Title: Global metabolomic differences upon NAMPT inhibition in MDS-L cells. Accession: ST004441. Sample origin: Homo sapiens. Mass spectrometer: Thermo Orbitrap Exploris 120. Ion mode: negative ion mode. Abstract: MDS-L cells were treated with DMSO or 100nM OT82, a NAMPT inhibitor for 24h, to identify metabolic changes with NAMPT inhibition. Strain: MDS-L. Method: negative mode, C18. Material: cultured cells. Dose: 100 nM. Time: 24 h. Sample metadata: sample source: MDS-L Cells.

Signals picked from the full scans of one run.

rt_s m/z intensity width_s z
127 830.591 7.3e4 8 -
127 264.059 7.2e4 2 -
127 423.145 6.9e4 10 -
127 528.273 6.7e4 4 -
127 255.160 6.0e4 2 -
127 587.238 5.8e4 4 -
127 778.597 4.3e4 2 -
127 249.841 4.2e4 2 -
128 836.544 2.1e5 14 1
128 868.607 1.6e5 11 -
128 844.607 1.2e5 12 1
128 248.080 1.0e5 14 -
128 794.583 8.7e4 13 -
128 448.167 5.9e4 4 -
128 201.113 5.6e4 2 -
128 777.548 4.9e4 1 -
128 359.244 4.5e4 2 -
128 824.545 4.3e4 4 -
128 810.529 2.7e5 12 -
128 436.283 2.3e5 5 1
128 203.108 1.8e5 4 -
128 437.347 1.5e5 15 -
128 341.233 1.1e5 3 -
128 813.548 1.1e5 12 -
128 813.472 1.0e5 5 -
128 95.025 8.0e4 5 -
128 385.223 7.8e4 3 -
128 333.207 6.8e4 1 -
128 344.175 6.3e4 4 -
128 325.202 6.0e4 3 -
128 169.087 5.2e4 2 -
128 295.086 5.0e4 5 -
128 447.236 4.1e4 2 -
128 201.906 8.0e4 5 -
128 319.177 5.6e4 12 -
128 227.165 4.2e5 2 1
128 223.134 2.1e5 2 -
128 475.197 8.9e4 2 -
128 349.091 6.4e4 8 -
128 341.251 5.2e4 2 -
